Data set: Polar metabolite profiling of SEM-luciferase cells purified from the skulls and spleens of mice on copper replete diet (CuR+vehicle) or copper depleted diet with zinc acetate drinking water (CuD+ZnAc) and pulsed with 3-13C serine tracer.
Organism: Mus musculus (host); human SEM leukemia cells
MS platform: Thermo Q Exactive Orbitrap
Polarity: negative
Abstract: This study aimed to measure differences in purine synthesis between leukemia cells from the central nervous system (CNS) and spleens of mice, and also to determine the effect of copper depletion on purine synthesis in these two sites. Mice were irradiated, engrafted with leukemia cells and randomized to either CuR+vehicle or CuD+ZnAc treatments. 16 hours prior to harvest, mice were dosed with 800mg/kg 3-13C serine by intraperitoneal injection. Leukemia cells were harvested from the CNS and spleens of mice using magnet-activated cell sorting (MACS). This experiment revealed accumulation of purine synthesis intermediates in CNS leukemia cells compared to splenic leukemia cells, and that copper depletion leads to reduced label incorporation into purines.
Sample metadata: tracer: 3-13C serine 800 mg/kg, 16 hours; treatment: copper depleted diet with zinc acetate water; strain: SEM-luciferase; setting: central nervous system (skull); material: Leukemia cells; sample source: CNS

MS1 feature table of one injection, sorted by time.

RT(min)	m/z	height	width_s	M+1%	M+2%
1.25	187.063	6.3e5	5	-	-
1.25	186.079	5.9e5	5	-	-
1.25	147.068	5.8e5	5	-	-
1.25	161.047	5.5e5	5	-	-
1.25	108.020	5.5e5	7	-	-
1.25	216.090	5.3e5	5	-	-
1.25	173.083	5.2e5	5	-	-
1.25	124.052	4.7e5	7	-	-
1.25	160.052	4.5e5	5	-	-
1.25	82.041	4.5e5	5	-	-
1.25	91.030	4.4e5	70	-	-
1.25	149.047	4.4e5	5	-	-
1.25	214.074	4.3e5	5	-	-
1.25	200.095	4.3e5	5	-	-
1.25	166.958	4.2e5	85	-	-
1.25	123.057	4.1e5	6	-	-
1.25	173.047	4.1e5	5	-	-
1.25	138.068	4.0e5	5	-	-
1.25	121.041	3.9e5	5	-	-
1.25	201.079	3.9e5	6	-	-
1.25	228.090	3.9e5	5	-	-
1.25	172.063	3.9e5	5	-	-
1.25	144.057	3.8e5	8	-	-
1.25	166.063	3.8e5	5	-	-
1.25	160.063	3.7e5	5	-	-
1.25	146.036	3.7e5	7	-	-
1.25	210.079	3.6e5	5	-	-
1.25	105.046	3.5e5	6	-	-
1.25	225.090	3.5e5	7	-	-
1.25	191.058	3.5e5	5	-	-
1.25	164.047	3.4e5	5	-	-
1.25	125.036	3.4e5	5	-	-
1.25	92.026	3.4e5	6	-	-
1.25	184.063	3.3e5	5	-	-
1.25	190.074	3.3e5	5	-	-
1.25	146.073	3.2e5	5	-	-
1.25	152.047	3.1e5	5	-	-
1.25	193.074	3.1e5	5	-	-
1.25	205.074	3.1e5	5	-	-
1.25	95.025	3.1e5	6	-	-
1.25	133.041	3.1e5	5	-	-
1.25	178.063	3.0e5	7	-	-
1.25	154.948	2.9e5	6	-	-
1.25	113.036	2.9e5	6	-	-
1.25	191.094	2.9e5	5	-	-
1.25	255.101	2.8e5	5	-	-
1.25	139.052	2.7e5	7	-	-
1.25	110.036	2.6e5	6	-	-
1.25	135.068	2.6e5	5	-	-
1.25	196.063	2.5e5	5	-	-
1.25	174.068	2.5e5	7	-	-
1.25	213.079	2.5e5	13	-	-
1.25	119.025	2.4e5	12	-	-
1.25	215.094	2.4e5	6	-	-
1.25	135.057	2.4e5	6	-	-
1.25	151.052	2.4e5	5	-	-
1.25	97.041	2.3e5	9	-	-
1.25	183.068	2.2e5	11	-	-
1.25	194.940	2.1e5	7	-	-
1.25	123.020	2.0e5	15	-	-
1.25	116.026	2.0e5	6	-	-
1.25	127.052	1.9e5	9	-	-
1.25	217.073	1.9e5	5	-	-
1.25	134.073	1.9e5	8	-	-
1.25	199.063	1.9e5	6	-	-
1.25	203.094	1.9e5	12	-	-
1.25	161.084	1.8e5	5	-	-
1.27	135.945	3.6e6	96	-	-
1.27	232.925	4.2e5	14	-	-
1.27	212.095	2.4e5	15	-	-
1.27	114.936	2.2e5	13	-	-
1.27	168.008	1.7e5	48	-	-
1.27	214.145	1.5e5	25	-	-
1.29	309.154	1.6e5	67	-	-
1.33	204.914	1.8e5	84	-	-
1.37	132.057	2.0e6	5	-	-
1.37	121.052	1.1e6	5	-	-
1.37	171.068	1.0e6	5	-	-
1.37	163.063	1.0e6	5	-	-
1.37	145.052	8.5e5	5	-	-
1.37	148.052	8.5e5	5	-	-
1.37	134.036	7.2e5	5	-	-
1.37	157.052	6.1e5	5	-	-
1.37	159.068	5.9e5	5	-	-
1.37	188.940	5.3e5	74	-	-
1.37	122.036	5.3e5	6	-	-
1.37	177.079	4.8e5	5	-	-
1.37	118.041	4.6e5	5	-	-
1.37	186.079	4.3e5	5	-	-
1.37	162.068	4.2e5	5	-	-
1.37	150.068	3.4e5	5	-	-
1.45	125.900	1.6e5	22	-	-
1.53	351.013	3.5e5	89	-	-
1.57	184.968	2.8e5	86	-	-
1.62	226.997	2.4e5	28	-	-
1.64	107.036	7.6e5	9	-	-
1.64	145.052	4.6e5	8	-	-
1.64	134.036	3.4e5	7	-	-
1.64	118.041	3.3e5	8	-	-
1.64	122.036	2.9e5	10	-	-
1.64	202.074	2.7e5	6	-	-
1.64	147.068	1.8e5	9	-	-
1.64	186.079	1.7e5	9	-	-
1.64	160.052	1.6e5	9	-	-
1.64	144.057	1.5e5	7	-	-
1.66	865.509	4.7e5	12	60	-
1.68	747.523	2.2e6	13	55	23
1.68	834.534	1.8e6	12	66	-
1.68	810.535	1.7e6	18	50	-
1.68	812.549	9.6e5	9	55	24
1.68	838.567	7.7e5	16	52	-
1.68	775.555	6.8e5	12	49	-
1.68	773.540	6.1e5	15	67	-
1.68	461.250	4.9e5	13	52	-
1.68	859.539	4.5e5	16	45	-
1.68	911.569	4.2e5	15	-	-
1.68	769.508	3.3e5	8	55	-
1.68	867.523	3.0e5	7	57	-
1.68	797.540	3.0e5	8	67	-
1.68	98.398	2.8e5	13	-	-
1.68	784.519	2.8e5	9	-	-
1.68	819.524	2.7e5	9	-	-
1.68	392.762	2.4e5	9	-	-
1.68	416.762	2.3e5	14	-	-
1.68	832.517	2.3e5	6	-	-
1.68	808.518	2.3e5	7	-	-
1.68	394.271	2.2e5	9	-	-
1.68	98.396	1.8e5	8	-	-
1.68	94.982	1.7e5	6	-	-
1.68	772.527	1.7e5	5	-	-
1.70	788.551	3.1e6	21	50	19
1.70	883.541	2.4e6	13	52	-
1.70	786.535	1.9e6	20	54	-
1.70	861.556	1.0e6	13	49	-
1.70	462.258	7.7e5	8	53	-
1.70	857.525	7.5e5	9	54	-
1.70	760.519	6.1e5	18	55	69
1.70	337.312	5.5e5	20	-	-
1.70	907.538	4.4e5	9	-	-
1.70	465.306	4.4e5	8	-	-
1.70	913.585	3.8e5	9	-	-
1.70	824.550	3.8e5	8	-	-
1.70	332.175	3.5e5	8	-	-
1.70	474.364	3.3e5	8	-	-
1.70	833.522	3.0e5	12	-	-
1.70	434.310	2.9e5	5	-	-
1.70	745.507	2.1e5	8	-	-
1.70	489.278	2.0e5	7	-	-
1.72	654.306	1.8e6	8	36	-
1.72	484.307	8.2e5	10	25	-
1.72	311.296	4.3e5	15	-	-
1.72	723.521	4.3e5	32	-	-
1.72	534.304	2.8e5	8	-	-
1.72	365.344	2.5e5	6	-	-
1.72	353.217	2.4e5	73	-	-
1.72	895.595	2.1e5	6	-	-
1.72	778.573	1.9e5	7	-	-
1.74	764.529	1.1e6	37	46	-
1.74	871.596	1.1e6	56	-	-
1.74	742.543	9.0e5	22	-	-
1.74	888.571	7.4e5	16	-	-
1.74	740.527	6.3e5	28	-	-
1.74	328.287	6.3e5	10	-	-
1.74	738.512	5.6e5	30	-	-
1.74	626.274	4.7e5	11	-	-
1.74	282.281	4.6e5	10	-	-
1.74	909.554	4.2e5	14	-	-
1.74	699.500	3.0e5	20	-	-
1.74	746.514	2.7e5	7	-	-
1.74	367.232	2.7e5	11	-	-
1.74	716.528	2.4e5	8	-	-
1.74	299.150	2.2e5	57	-	-
1.74	99.020	2.0e5	6	-	-
1.76	818.561	2.1e6	65	-	-
1.76	265.148	1.6e6	18	20	-
1.76	309.281	1.3e6	11	23	-
1.76	767.549	1.0e6	64	-	-
1.76	279.234	9.6e5	16	-	-
1.76	368.573	8.9e5	8	-	-
1.76	482.255	7.3e5	16	63	-
1.76	421.228	6.5e5	33	-	-
1.76	327.234	5.0e5	10	-	-
1.76	237.077	4.3e5	78	-	-
1.76	867.564	4.2e5	34	-	-
1.76	312.974	3.9e5	5	-	-
1.76	850.614	3.8e5	7	-	-
1.76	331.265	3.3e5	9	-	-
1.76	318.981	3.2e5	8	-	-
1.76	248.582	2.9e5	10	-	-
1.76	744.556	2.9e5	33	-	-
1.76	536.506	2.9e5	17	-	-
1.76	170.995	2.7e5	9	-	-
1.76	873.610	2.6e5	18	89	-
1.76	143.072	2.2e5	17	-	-
1.76	150.015	2.1e5	13	-	-
1.78	391.025	1.7e6	19	24	-
1.78	447.135	1.2e6	15	26	-
1.78	226.014	1.1e6	7	-	-
1.78	253.218	1.1e6	17	-	-
1.78	369.981	8.5e5	9	-	-
